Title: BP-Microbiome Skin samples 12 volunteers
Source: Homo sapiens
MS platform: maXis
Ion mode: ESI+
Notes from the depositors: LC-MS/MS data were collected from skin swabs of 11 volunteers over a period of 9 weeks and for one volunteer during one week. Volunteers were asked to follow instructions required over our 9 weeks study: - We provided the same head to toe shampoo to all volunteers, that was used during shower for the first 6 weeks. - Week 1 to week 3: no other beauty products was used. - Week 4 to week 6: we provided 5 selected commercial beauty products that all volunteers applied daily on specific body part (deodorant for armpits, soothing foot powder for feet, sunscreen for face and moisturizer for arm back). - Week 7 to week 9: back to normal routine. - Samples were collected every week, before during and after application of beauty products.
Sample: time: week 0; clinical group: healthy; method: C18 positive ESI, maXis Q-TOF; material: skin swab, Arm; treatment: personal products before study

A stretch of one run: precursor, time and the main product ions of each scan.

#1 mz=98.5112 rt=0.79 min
88.0180 100
87.0036 100

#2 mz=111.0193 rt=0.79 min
111.0218 33
107.0283 31
99.0143 100
97.0255 30
96.0216 12
96.0053 31
88.0239 41
87.0638 14
87.0033 80
84.1139 17
77.9976 43

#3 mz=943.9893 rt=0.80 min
943.9955 100
940.8315 24
928.5909 31
908.8456 31
885.4158 25
872.1564 44
851.7062 26
839.2726 43
838.2651 34
834.1318 40
806.4222 45
795.8497 44
777.9105 24
726.8734 31
689.0519 34
682.8458 28
678.7740 32
675.9697 31
673.8987 32
606.7065 39
575.8208 57
551.9219 27
550.9882 48
539.7952 36
534.8599 39
521.1880 40
503.9688 32
491.9692 29
480.9509 42
458.8075 36
445.4714 57
308.1058 36
288.1523 36
269.1079 40
245.0994 42
226.0695 40

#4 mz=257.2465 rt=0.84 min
257.2438 100
240.0834 46
238.0670 35
231.0132 28
213.1847 23
198.1150 28
187.1650 31
186.0868 26
184.9144 14
161.1051 15
145.1166 39
144.9586 33
142.9408 24
135.1150 37
119.0829 24
105.0692 51
101.0592 38
97.1038 29
75.0449 33

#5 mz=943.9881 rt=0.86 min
943.9900 100
941.0995 57
866.7750 28
824.5938 27
797.5609 28
792.9359 19
790.0165 21
765.9911 23
732.8345 20
718.5416 32
717.0023 14
697.5786 11
696.9592 18
665.1899 26
655.0616 21
628.8314 25
626.7593 28
625.7992 23
595.8022 28
586.2284 12
549.7849 8
508.0021 17
465.9245 34
420.7949 30
391.1790 17
389.2077 27
336.8942 30
287.1205 19
281.0592 37
226.0635 6

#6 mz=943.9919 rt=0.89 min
943.9947 100
936.2514 39
932.7692 21
915.4677 32
908.4498 14
890.9847 26
871.9800 24
870.6421 22
836.7748 14
813.3693 22
784.6504 20
763.4842 11
696.6548 32
690.0436 27
626.8987 40
605.7666 48
600.9081 25
579.8203 25
561.8153 33
528.8630 39
522.7093 18
473.3430 34
467.1483 19
389.9689 26
366.1005 36
348.2411 46
308.0080 18
283.9159 33
237.1232 34
130.0519 54

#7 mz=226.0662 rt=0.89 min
226.0651 100
219.8804 29
209.1548 39
209.0916 28
207.1729 29
206.9498 52
192.9888 22
191.9464 33
187.9109 8
186.0190 27
181.9152 38
181.0877 31
175.0975 33
167.0635 22
165.1036 47
160.0143 41
155.9789 40
147.1183 41
130.9808 22
127.1124 31
116.0715 39
113.9567 31
99.0548 40

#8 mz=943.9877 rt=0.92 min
943.9820 100
941.3737 27
912.1923 43
906.9822 38
835.0388 43
818.2067 36
813.7377 38
785.0901 47
715.8953 24
712.7924 24
704.3944 31
686.6533 13
683.7184 8
681.0336 30
671.8099 51
667.0881 45
655.9776 40
636.9430 38
593.7173 37
588.9750 50
552.7999 36
522.0912 40
500.9027 39
474.9445 39
469.1439 38
466.1261 5
462.9897 29
362.1326 33
333.1318 41
279.1427 41
263.0891 56
197.9135 5
176.0247 40

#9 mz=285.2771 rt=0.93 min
285.2748 100
267.1611 32
266.2521 19
239.1447 35
233.2240 55
224.2081 31
221.0995 21
211.9962 58
206.0784 41
206.0042 36
191.0110 29
179.1906 56
167.0172 29
165.0678 39
158.0788 34
139.1093 56
131.1013 36
113.0565 42
107.0838 42
89.0617 57
84.0592 56

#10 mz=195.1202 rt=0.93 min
195.1174 100
189.0844 21
172.9915 40
171.9629 44
166.9812 47
153.0850 50
143.9860 14
134.0840 28
133.0844 43
124.0936 13
109.0304 26
83.0525 38

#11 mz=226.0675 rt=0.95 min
226.0637 100
209.0887 37
204.9755 36
185.0171 38
181.0989 60
177.1580 46
173.9892 16
173.2113 17
172.9863 8
160.9763 40
159.1178 50
147.9852 38
143.9574 50
138.0983 50
138.0702 33
127.8756 37
116.0630 39
114.0904 45

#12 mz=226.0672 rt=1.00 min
226.0673 100
224.0863 17
209.1089 21
197.1313 21
191.9244 27
189.9055 14
185.1930 24
185.0118 16
183.0082 22
177.9766 15
175.1371 21
164.8126 10
155.9715 15
155.0022 25
151.1433 26
141.9609 23
140.9938 23
139.9642 32
116.0673 17
113.9610 15
113.1010 21
112.0506 24
97.1038 16

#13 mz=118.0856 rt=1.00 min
118.0845 100
112.9784 22
106.0721 3
105.0142 36
99.9531 22

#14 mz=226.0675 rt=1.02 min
226.0683 100
210.0498 25
209.1058 40
208.0177 21
196.0525 55
194.0784 46
189.0325 34
185.0333 33
182.9865 36
171.0361 38
167.9691 33
167.0660 40
159.9614 15
154.0828 33
154.0433 48
138.9850 21
136.0756 33
114.9818 25
112.0863 41
98.9618 45
94.0255 44

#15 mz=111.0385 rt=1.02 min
108.0011 21
100.0346 98
96.0059 100
88.0179 100
87.0025 98
83.0652 19
83.0470 90

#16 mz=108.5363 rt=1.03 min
89.9607 85
87.0039 100
86.0060 87

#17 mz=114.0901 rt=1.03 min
114.0900 100
97.0861 14

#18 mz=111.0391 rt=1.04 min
106.0372 17
99.0825 20
99.0158 100
97.0254 62
87.0044 35
79.0174 56

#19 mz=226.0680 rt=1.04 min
226.0666 100
210.0988 17
209.1001 11
195.1239 24
183.0511 21
181.9741 14
179.9764 10
175.9798 20
169.0710 26
163.0969 19
154.9303 2
154.0458 17
138.0818 27
138.0633 22
124.0338 22
115.9623 12
105.9389 28

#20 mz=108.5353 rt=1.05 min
98.0120 100
96.0115 100
87.0155 88
87.0025 66

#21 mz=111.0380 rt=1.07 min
109.0179 45
100.0348 62
99.0152 67
97.0274 64
96.0123 100
88.0235 66
79.0139 56
77.9958 54

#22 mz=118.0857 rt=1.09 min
118.0843 100
99.9531 31

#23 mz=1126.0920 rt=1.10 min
1074.7233 14
974.3005 11
968.8477 15
964.8113 10
959.9886 13
945.9660 13
944.0288 19
937.4985 12
928.3481 12
922.9972 18
922.1078 12
922.0135 48
891.4889 21
891.1447 13
880.7425 11
838.9094 12
833.1843 15
804.8983 13
714.9223 11
582.7822 12
569.7449 14
566.9771 11
565.9362 17
437.9258 26
431.9433 12
387.2061 14
321.9396 19
227.0988 19
216.9248 13
206.1002 15
205.0974 100
205.0295 16
189.0735 39
188.0697 84
170.0625 20
132.9859 20

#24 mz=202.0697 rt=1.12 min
202.0688 36
188.0677 32
186.0787 31
185.0821 37
185.0260 25
184.0801 33
182.0896 8
180.0193 31
177.9785 53
167.9229 33
163.0412 22
162.0805 39
161.9692 40
159.9669 42
143.9957 38
137.9862 26
131.9724 39
116.9428 42
115.9788 38
114.0571 100
111.0449 21
84.0410 28

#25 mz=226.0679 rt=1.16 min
226.0685 100
209.9491 39
209.0341 46
206.9326 36
204.0573 60
191.1128 47
190.9397 43
188.0635 22
184.9685 42
179.0044 48
169.0453 35
167.0826 53
166.0604 36

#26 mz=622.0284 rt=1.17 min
622.0317 100
616.8848 13
568.5074 10
568.1330 43
564.5612 27
558.1461 44
555.8987 31
543.0099 14
538.8164 41
530.9957 24
528.0634 45
513.8572 27
485.0183 51
483.1944 11
478.3560 11
477.0960 31
468.8385 44
461.4812 39
458.1604 30
456.8678 24
447.1219 32
427.9164 34
413.2968 16
413.2483 29
385.7720 38
371.9664 23
356.0452 33
352.7967 7
349.9671 43
331.9611 30
285.0728 22
272.9336 14
272.1788 9
269.9401 30

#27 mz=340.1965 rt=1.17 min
324.0190 58
297.0202 80
279.1381 78
254.1795 98
233.0481 98
231.1522 81
219.1088 69
175.1160 84
148.9954 100

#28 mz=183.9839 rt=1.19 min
177.9777 27
167.0712 17
167.0147 24
166.0527 19
164.9913 16
164.2134 9
160.9692 23
160.0319 24
159.9682 56
150.9600 19
141.9568 100
131.9732 24
130.9648 13
125.0988 5
124.0737 20
118.1216 5
114.9371 12
97.9687 20
90.9534 13
84.9602 23

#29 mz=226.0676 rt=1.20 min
226.0669 100
210.9296 34
210.1479 39
210.1277 16
209.1491 22
209.0974 18
209.0399 14
207.9405 32
203.0363 24
199.0395 22
199.0142 26
191.1018 20
185.0199 26
182.0869 45
168.0517 29
162.0982 22
149.1289 28
142.9907 32
127.1080 26
123.0749 22
113.9652 19
105.0997 10
105.0508 36
99.0054 36
85.0995 34

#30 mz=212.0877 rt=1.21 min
212.0896 100
196.1083 24
195.9942 39
195.9719 44
194.9630 17
194.9374 27
172.1794 56
171.9656 32
171.0752 41
167.0173 42
166.0066 40
163.0107 28
154.0508 30
151.0871 39
150.0601 34
130.1018 54
130.0846 38

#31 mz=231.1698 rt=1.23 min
203.0306 39
197.9696 11
191.1101 32
172.0967 100
170.0912 39
163.1097 19
163.0412 35
162.0046 29
146.0463 43
136.0525 46
129.0473 23
120.0872 30
118.0504 38
97.9913 31

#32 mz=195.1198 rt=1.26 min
179.0683 44
170.9790 55
170.9608 34
166.9814 38
162.0451 52
160.9840 37
159.0728 31
158.9575 47
109.0284 100
103.0757 46

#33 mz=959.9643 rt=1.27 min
959.9664 100
958.0931 11
958.0069 13
945.0375 9
935.8989 9
919.2371 18
901.9786 17
863.5884 4
828.9554 11
816.3658 19
786.1938 19
781.0630 11
773.8129 19
772.3813 18
763.5064 21
761.9197 17
748.0349 18
735.9377 12
692.9818 7
682.2278 15
660.1137 13
581.0178 18
476.4926 21
473.9878 26
464.7754 14
459.8556 23
451.0524 18
427.7026 12
420.3262 20
417.1045 17
263.1376 18
251.1019 14
226.0636 11
166.1680 2
164.9249 15

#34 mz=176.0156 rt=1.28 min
161.0496 58
159.1003 42
159.0803 57
158.9975 50
158.0739 50
158.0023 96
147.0894 56
134.9856 43
125.0033 100
115.9795 42
113.0566 34
106.9901 68

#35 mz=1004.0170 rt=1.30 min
966.8196 17
958.5852 19
945.9786 9
945.8563 15
945.6790 5
945.0678 35
944.9891 22
944.0671 20
943.9835 100
928.6210 12
922.0176 13
898.9897 10
891.9523 35
846.3769 25
805.9254 28
793.0591 24
779.6912 28
758.4391 24
748.0837 21
709.5377 37
693.6987 9
685.7370 20
685.3466 44
678.7894 12
677.9092 21
665.9695 15
634.9831 20
630.4976 27
595.2734 14
592.2120 10
563.7537 9
507.9842 18
424.9196 21
227.0809 27
223.0874 31

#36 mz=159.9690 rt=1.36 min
159.9662 100
148.9784 29
144.0004 34
141.9822 38
141.9610 76
132.0843 29
131.9684 27
118.9419 34
118.0482 11
117.9597 32
115.9791 38
113.9695 33
107.9475 33
100.9314 18
99.9452 32
97.9657 65
95.0830 37

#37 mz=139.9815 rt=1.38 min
139.9832 100
121.9769 16
116.9621 14
111.0805 11
98.9540 17
93.1122 7
93.0298 14
84.9621 5
75.9292 17

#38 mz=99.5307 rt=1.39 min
97.0274 41
88.0217 100

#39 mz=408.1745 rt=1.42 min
393.0328 36
390.2318 17
390.1454 31
388.2237 37
388.0749 29
366.4199 39
364.8803 31
362.1098 24
348.1185 35
341.2354 34
335.8731 22
331.9101 29
327.1359 57
310.1783 41
309.1323 31
255.9795 15
242.9998 40
206.0954 33
205.1019 100
189.0762 33
188.1053 55
188.0690 56
160.0972 26
159.0927 43
145.0447 26
144.0790 30
140.1122 48
126.1259 4
116.0715 39
114.0585 47

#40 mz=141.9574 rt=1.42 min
125.8358 15
125.0943 37
125.0254 23
120.0218 44
116.9642 41
113.9608 26
106.9604 39
83.0199 51
82.0258 100
